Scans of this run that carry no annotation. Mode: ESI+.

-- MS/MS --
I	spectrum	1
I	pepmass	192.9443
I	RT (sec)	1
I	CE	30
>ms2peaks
107.9671 999

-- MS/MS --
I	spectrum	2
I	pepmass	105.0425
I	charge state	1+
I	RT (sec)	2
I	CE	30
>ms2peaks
61.0847 999
77.9544 644

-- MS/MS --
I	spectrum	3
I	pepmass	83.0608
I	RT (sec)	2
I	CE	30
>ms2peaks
83.0608 999
56.0501 45

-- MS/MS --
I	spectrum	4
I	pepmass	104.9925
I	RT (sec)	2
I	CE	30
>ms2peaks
61.0848 999
60.0813 695
88.9435 579
89.0331 530
59.0692 498
83.0077 494

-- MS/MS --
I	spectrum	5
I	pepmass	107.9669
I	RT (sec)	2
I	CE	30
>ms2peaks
81.0452 999
107.9670 876
93.0576 795
80.0499 722
52.9209 210

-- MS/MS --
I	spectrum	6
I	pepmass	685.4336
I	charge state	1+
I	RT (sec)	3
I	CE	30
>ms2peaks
685.4348 999
670.4091 6

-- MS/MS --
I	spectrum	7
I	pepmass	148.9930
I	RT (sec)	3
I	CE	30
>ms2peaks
121.0285 999
107.9669 663
108.0445 379
128.9021 230
129.8974 199
66.0010 181

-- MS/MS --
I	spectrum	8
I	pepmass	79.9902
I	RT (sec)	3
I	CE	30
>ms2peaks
53.0392 999

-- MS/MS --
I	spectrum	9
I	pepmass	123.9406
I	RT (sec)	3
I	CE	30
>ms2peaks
83.0609 999
107.0606 257

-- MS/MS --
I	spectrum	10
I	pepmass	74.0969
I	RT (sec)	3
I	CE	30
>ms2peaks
74.0970 999
58.0658 67
59.0736 64
57.0454 62
56.0501 60
57.0341 25

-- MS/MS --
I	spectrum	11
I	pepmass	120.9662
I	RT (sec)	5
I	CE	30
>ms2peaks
93.0451 999
93.0699 793
105.0701 536
103.0546 437
115.9235 435
50.0518 391

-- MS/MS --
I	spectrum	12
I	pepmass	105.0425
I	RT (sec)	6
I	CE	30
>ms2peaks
61.0847 999
57.8895 552
58.0467 508

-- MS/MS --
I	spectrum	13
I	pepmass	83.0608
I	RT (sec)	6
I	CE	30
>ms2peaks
83.0609 999
56.0501 50
55.0548 5

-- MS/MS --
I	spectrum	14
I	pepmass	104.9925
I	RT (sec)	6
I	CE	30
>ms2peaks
61.0846 999
85.8945 938
60.0815 859
103.0214 859
59.0691 790
81.0121 714
83.8984 648
100.0183 608

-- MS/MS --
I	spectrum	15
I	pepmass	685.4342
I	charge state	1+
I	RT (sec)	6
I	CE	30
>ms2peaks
685.4347 999
670.4119 6

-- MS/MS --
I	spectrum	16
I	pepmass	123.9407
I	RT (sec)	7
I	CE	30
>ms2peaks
83.0609 999
107.0606 233

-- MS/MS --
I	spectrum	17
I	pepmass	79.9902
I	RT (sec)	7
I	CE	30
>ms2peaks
53.0392 999
65.9792 312

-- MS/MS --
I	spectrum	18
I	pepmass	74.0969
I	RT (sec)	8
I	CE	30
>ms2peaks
74.0970 999
59.0736 62
57.0453 57
58.0658 57
56.0501 50
57.0341 24

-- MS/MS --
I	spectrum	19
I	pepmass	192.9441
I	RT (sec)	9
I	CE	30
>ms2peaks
107.9671 999

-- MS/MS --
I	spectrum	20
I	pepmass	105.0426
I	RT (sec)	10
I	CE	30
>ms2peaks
61.0849 999
85.8925 720
64.0935 717

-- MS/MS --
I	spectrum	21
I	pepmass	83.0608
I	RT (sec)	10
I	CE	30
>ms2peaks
83.0609 999
56.0501 60
55.0549 7

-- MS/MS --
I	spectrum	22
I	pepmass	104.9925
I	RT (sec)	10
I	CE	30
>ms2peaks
61.0848 999
60.0814 875
104.9925 568
59.0691 552
103.0546 299
58.0658 228

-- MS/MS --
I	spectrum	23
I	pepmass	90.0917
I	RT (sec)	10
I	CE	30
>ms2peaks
72.0814 999
90.0918 531
70.0657 87

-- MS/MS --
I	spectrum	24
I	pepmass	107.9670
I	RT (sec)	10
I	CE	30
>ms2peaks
107.9670 999
81.0452 952
93.0576 808
80.0500 561
67.0550 199

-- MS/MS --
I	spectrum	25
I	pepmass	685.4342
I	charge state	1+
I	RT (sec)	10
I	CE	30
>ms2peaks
685.4349 999
670.4109 6

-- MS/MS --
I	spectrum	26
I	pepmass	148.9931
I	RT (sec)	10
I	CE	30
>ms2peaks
107.9670 999
121.0284 967
121.0761 646
108.0447 411
121.1206 385
119.0993 316
59.0031 296
131.8773 290
131.8854 282

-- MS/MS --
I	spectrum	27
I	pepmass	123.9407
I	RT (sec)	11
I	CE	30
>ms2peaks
83.0609 999
107.0606 271

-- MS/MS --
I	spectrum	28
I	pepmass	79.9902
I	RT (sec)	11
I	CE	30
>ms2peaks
53.0392 999

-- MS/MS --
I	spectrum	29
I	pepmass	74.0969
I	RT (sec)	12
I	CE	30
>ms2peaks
74.0970 999
57.0454 58
56.0501 57
59.0736 55
58.0658 54
57.0341 25

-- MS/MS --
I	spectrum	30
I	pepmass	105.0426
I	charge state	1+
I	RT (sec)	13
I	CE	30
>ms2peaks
87.8037 999
76.6995 985
77.5452 856
100.1591 826

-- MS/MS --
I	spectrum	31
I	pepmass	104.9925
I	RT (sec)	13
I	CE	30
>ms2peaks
59.0690 999
56.4868 918
88.4686 917
56.8580 825
99.6087 788
64.5916 783
50.8486 746

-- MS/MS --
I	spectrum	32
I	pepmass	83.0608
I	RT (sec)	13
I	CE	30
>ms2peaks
83.0609 999
56.0501 51

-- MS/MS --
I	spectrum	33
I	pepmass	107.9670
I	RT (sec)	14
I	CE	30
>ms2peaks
107.9671 999
93.0577 929
81.0453 828
80.0501 540
50.9449 305
50.0065 265

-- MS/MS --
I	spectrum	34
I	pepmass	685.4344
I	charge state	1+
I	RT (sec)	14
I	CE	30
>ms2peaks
685.4349 999
670.4121 5

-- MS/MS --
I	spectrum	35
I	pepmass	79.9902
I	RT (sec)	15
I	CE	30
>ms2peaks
53.0391 999

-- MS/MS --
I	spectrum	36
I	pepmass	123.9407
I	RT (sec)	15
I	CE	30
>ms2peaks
83.0609 999
107.0606 218

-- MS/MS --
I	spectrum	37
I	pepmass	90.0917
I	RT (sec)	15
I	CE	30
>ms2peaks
72.0814 999
90.0918 515
70.0657 77

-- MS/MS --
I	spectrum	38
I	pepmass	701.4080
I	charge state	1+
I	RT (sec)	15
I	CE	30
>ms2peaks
701.4158 999
300.0923 152
523.5352 131
139.9142 128
153.9894 117
306.7712 116
108.8759 106

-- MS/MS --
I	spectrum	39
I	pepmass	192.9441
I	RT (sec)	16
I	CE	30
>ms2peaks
107.9671 999

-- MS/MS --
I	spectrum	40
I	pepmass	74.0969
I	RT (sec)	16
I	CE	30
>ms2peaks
74.0970 999
59.0736 62
58.0658 60
57.0454 56
56.0501 54
57.0341 26

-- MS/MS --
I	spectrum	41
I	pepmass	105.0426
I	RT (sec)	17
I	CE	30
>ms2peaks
90.1524 999
86.7450 948
96.0388 945
88.1289 921

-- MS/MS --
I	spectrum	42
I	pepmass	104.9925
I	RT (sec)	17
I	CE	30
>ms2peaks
61.0848 999
86.2732 663
62.1322 642

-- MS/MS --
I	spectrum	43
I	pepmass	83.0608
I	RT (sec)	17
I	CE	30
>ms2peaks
83.0609 999
56.0501 50

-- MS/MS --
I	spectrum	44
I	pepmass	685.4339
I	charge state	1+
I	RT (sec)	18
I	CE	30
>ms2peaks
685.4346 999
670.4108 7

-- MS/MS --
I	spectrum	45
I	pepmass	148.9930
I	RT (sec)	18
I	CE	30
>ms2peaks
107.9668 999
121.0283 762
98.9627 355
121.0393 293
87.0482 268
56.9393 252
50.0041 251
128.0954 250

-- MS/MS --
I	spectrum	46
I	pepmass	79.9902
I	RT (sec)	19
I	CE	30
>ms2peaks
53.0392 999
67.0938 412
59.9928 350
77.0713 349
57.9515 315
50.0664 306
54.9879 299

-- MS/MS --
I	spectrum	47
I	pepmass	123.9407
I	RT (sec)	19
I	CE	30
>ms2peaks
83.0609 999
107.0606 225

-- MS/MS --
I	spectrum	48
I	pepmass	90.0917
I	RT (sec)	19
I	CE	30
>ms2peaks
72.0814 999
90.0918 509
70.0657 80

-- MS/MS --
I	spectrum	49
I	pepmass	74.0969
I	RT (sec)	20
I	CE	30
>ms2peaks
74.0970 999
58.0658 62
59.0736 60
57.0454 57
56.0502 55
57.0342 25

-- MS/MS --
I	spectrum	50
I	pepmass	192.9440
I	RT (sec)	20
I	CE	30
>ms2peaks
107.9671 999

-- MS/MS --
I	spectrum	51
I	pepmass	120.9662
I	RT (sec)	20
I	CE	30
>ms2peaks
93.0453 999
105.0699 894
93.0702 787
74.9785 542
85.8938 514
77.0046 512

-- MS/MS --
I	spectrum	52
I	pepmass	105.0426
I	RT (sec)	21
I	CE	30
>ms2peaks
61.0848 999
92.1112 851

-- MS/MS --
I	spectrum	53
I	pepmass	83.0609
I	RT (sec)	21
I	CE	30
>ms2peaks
83.0609 999
56.0502 45

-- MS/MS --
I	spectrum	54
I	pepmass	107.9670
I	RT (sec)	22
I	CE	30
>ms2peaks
107.9671 999
93.0577 948
81.0452 811
80.0499 598
67.0549 281

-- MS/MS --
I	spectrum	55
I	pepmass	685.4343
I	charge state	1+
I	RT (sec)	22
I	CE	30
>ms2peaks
685.4352 999
670.4097 6

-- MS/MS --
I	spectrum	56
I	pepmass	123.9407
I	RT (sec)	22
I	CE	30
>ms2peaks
83.0609 999
107.0607 231

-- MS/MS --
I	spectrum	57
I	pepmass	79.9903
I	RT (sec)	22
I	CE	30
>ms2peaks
53.0393 999
57.9042 486
59.9378 427

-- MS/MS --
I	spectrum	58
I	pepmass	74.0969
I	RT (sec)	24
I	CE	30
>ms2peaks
74.0970 999
59.0736 56
56.0501 55
57.0454 55
58.0658 54
57.0341 23

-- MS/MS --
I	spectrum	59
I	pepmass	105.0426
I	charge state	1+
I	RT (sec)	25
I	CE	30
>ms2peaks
75.3159 999
53.8052 967
77.5183 960
91.8324 955
58.0983 945
56.2100 932
72.4606 918
51.7249 894
60.5935 805

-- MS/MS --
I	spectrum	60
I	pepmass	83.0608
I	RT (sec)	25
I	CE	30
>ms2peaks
83.0609 999
56.0501 51
55.0549 6

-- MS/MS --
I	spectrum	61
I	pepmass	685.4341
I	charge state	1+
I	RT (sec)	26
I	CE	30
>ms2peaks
685.4346 999

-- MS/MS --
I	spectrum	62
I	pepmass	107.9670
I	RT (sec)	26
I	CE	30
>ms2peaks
81.0450 999
93.0575 877
80.0499 712
107.9668 329
58.0153 302

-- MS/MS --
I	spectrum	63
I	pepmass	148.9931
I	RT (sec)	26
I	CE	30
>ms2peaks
121.0283 999
107.9668 373
133.9263 326
105.8899 292
53.0085 258
61.0232 256

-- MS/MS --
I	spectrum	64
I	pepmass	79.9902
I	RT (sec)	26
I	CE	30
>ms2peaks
53.0391 999
56.0399 511
52.0376 501
69.8917 450

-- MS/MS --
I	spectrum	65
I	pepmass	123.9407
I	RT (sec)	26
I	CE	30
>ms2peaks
83.0609 999
107.0606 240

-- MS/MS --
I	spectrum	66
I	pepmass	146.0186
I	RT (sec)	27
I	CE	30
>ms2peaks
58.0658 999
122.9698 908
87.0445 899
121.9661 869
123.9647 689
84.0813 662
102.0917 510
57.0342 430
72.0813 373
101.0600 343
128.0707 312
62.9297 310
56.9655 284

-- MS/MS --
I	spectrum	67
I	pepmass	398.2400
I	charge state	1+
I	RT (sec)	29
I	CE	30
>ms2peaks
398.2408 999

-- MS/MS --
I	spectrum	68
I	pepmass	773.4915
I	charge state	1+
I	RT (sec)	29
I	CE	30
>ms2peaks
398.2409 999

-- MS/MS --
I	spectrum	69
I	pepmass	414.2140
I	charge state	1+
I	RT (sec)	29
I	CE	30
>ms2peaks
414.2145 999

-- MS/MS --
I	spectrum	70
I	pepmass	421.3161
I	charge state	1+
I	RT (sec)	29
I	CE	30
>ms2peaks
376.2588 999

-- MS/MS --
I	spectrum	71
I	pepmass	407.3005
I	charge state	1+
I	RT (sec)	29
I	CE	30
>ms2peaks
376.2589 999
390.2745 26

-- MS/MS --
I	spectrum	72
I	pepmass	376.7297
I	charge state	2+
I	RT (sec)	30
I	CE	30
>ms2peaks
302.1859 999
293.1856 783
292.2016 313
358.2484 296
209.1283 244
57.0706 187

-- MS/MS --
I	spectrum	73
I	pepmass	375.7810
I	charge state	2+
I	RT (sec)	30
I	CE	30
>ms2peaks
302.1857 999
293.1853 865
358.2481 348
292.2013 264
209.1280 203
57.0705 117

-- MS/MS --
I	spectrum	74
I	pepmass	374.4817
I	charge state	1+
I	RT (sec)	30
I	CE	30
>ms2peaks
312.3255 999
290.1853 351
344.0841 313
318.1806 297
57.0705 289
238.0970 271

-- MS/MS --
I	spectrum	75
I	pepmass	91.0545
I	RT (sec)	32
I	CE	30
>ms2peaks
91.0547 999
65.0392 156

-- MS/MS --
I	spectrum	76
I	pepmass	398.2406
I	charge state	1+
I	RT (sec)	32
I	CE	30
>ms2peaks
398.2411 999
119.0856 8

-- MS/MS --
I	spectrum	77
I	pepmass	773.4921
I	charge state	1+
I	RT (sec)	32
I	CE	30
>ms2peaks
398.2411 999

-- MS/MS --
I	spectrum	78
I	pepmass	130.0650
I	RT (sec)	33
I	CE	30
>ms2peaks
130.0652 999
103.0545 10

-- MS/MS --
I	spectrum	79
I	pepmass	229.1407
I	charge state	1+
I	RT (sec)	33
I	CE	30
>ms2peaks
229.1408 999

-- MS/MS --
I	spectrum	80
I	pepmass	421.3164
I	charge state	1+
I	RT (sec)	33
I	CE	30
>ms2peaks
376.2589 999

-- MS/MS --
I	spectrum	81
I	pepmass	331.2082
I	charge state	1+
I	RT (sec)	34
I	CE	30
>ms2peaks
331.2086 999
175.0153 14

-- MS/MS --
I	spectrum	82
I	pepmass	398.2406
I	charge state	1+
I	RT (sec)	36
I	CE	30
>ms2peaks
398.2409 999
119.0856 7

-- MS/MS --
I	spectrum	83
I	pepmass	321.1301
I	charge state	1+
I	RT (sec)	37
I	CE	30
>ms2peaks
321.1305 999
187.0574 12

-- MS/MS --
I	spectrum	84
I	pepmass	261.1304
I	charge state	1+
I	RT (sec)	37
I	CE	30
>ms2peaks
261.1306 999

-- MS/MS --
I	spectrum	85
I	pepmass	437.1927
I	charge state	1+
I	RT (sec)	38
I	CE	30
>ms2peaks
437.1931 999
303.1197 24

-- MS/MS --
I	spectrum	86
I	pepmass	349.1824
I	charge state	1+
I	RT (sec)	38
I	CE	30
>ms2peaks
349.1828 999
275.1097 10

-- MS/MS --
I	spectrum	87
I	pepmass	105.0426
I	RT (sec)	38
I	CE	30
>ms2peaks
105.0449 999
103.0546 502
79.0546 330
64.0774 190
61.0849 189

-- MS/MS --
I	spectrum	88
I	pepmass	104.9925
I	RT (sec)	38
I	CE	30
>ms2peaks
103.0546 999
73.0905 709
79.0549 581

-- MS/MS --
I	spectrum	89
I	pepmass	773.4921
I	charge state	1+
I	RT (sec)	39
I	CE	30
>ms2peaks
398.2410 999

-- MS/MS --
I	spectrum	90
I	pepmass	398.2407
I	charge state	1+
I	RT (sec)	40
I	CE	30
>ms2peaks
398.2410 999

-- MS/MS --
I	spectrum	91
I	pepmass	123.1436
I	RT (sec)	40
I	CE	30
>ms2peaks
80.0500 999
96.0448 205
78.0343 144
106.0290 115
123.1427 52

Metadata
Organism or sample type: Mus musculus
Mass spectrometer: Thermo Q Exactive HF-X Orbitrap
Method: HILIC positive mode
Genotype: hepatic Pptc7 knockout
Material: Liver
Extract: acetonitrile/methanol/water 4/4/2
Treatment: fasting 18 h
Dataset: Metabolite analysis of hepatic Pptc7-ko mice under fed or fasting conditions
